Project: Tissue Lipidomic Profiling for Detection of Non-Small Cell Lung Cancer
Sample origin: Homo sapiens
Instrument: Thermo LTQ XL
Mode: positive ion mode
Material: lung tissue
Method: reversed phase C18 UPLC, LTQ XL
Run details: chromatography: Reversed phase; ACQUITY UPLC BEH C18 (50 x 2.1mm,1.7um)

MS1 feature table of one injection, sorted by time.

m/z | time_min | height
768.4657 | 10.66 | 8.8e3
603.5140 | 10.66 | 6.8e3
744.5197 | 10.66 | 6.3e3
1493.1367 | 10.66 | 5.6e3
768.5107 | 10.67 | 1.8e4
768.6213 | 10.69 | 1.2e4
680.4823 | 10.69 | 5.8e3
776.6210 | 10.72 | 6.1e3
703.5774 | 10.74 | 1.1e4
566.5518 | 10.74 | 5.2e3
818.6037 | 10.74 | 5.1e3
759.5746 | 10.75 | 9.1e3
768.5319 | 10.77 | 2.3e4
747.5654 | 10.77 | 1.9e4
197.2425 | 10.77 | 1.7e4
799.6308 | 10.77 | 1.3e4
780.6364 | 10.77 | 9.7e3
199.1118 | 10.77 | 9.6e3
872.6535 | 10.77 | 7.8e3
784.5865 | 10.77 | 7.5e3
862.6322 | 10.77 | 6.8e3
122.0964 | 10.78 | 6.7e3
116.1433 | 10.80 | 1.0e4
1487.1323 | 10.82 | 1.0e4
406.3297 | 10.82 | 7.5e3
675.6780 | 10.82 | 6.6e3
223.1494 | 10.82 | 5.5e3
820.5861 | 10.84 | 9.8e3
346.2022 | 10.84 | 5.7e3
118.0862 | 10.85 | 2.5e4
744.6094 | 10.85 | 5.8e3
718.5127 | 10.89 | 1.1e4
718.6477 | 10.89 | 8.3e3
718.6714 | 10.89 | 5.7e3
771.5754 | 10.90 | 4.2e4
552.5362 | 10.90 | 3.7e4
740.5590 | 10.90 | 2.6e4
718.6207 | 10.90 | 1.4e4
764.5457 | 10.90 | 1.2e4
774.5433 | 10.90 | 9.6e3
718.6551 | 10.90 | 7.7e3
718.4933 | 10.90 | 7.3e3
718.5004 | 10.90 | 5.8e3
718.4683 | 10.90 | 5.0e3
1437.1481 | 10.92 | 1.2e4
1494.1288 | 10.92 | 1.0e4
722.5874 | 10.92 | 5.3e3
718.6985 | 10.92 | 5.0e3
1470.1295 | 10.94 | 2.9e4
719.6029 | 10.95 | 1.6e4
752.5869 | 10.95 | 1.3e4
179.6466 | 10.95 | 6.9e3
719.5168 | 10.95 | 5.5e3
1436.1450 | 10.97 | 1.3e4
909.6258 | 10.97 | 1.0e4
772.5765 | 10.97 | 8.8e3
786.6531 | 10.97 | 8.1e3
718.6102 | 10.99 | 3.2e4
752.5962 | 10.99 | 1.1e4
197.2412 | 10.99 | 1.0e4
752.5293 | 10.99 | 9.7e3
812.5790 | 11.00 | 2.4e4
714.5463 | 11.00 | 1.3e4
812.6703 | 11.00 | 1.0e4
721.5856 | 11.02 | 4.9e4
908.6231 | 11.02 | 2.1e4
718.5243 | 11.02 | 1.3e4
718.6247 | 11.02 | 1.0e4
1496.1621 | 11.02 | 7.9e3
848.6532 | 11.03 | 1.1e4
915.6670 | 11.03 | 8.9e3
718.5287 | 11.03 | 8.7e3
1466.1552 | 11.03 | 7.1e3
816.5934 | 11.03 | 5.6e3
718.4733 | 11.03 | 4.9e3
812.7584 | 11.03 | 4.9e3
812.5702 | 11.05 | 1.4e4
1496.1067 | 11.07 | 4.2e4
812.5841 | 11.07 | 4.0e4
812.6914 | 11.07 | 2.5e4
790.5248 | 11.07 | 2.0e4
747.6000 | 11.07 | 1.2e4
718.5366 | 11.07 | 1.2e4
199.1003 | 11.07 | 1.1e4
813.6945 | 11.07 | 1.1e4
1497.1653 | 11.07 | 7.6e3
812.4512 | 11.07 | 5.7e3
744.5047 | 11.07 | 5.5e3
745.5307 | 11.07 | 5.0e3
744.4929 | 11.07 | 4.8e3
812.6561 | 11.08 | 3.8e4
812.5603 | 11.08 | 2.4e4
1498.1155 | 11.08 | 2.0e4
813.5779 | 11.08 | 1.6e4
719.6149 | 11.08 | 9.6e3
1488.1023 | 11.10 | 3.9e4
835.6694 | 11.10 | 3.8e4
1462.1241 | 11.10 | 2.9e4
197.2419 | 11.10 | 2.4e4
914.6641 | 11.10 | 1.7e4
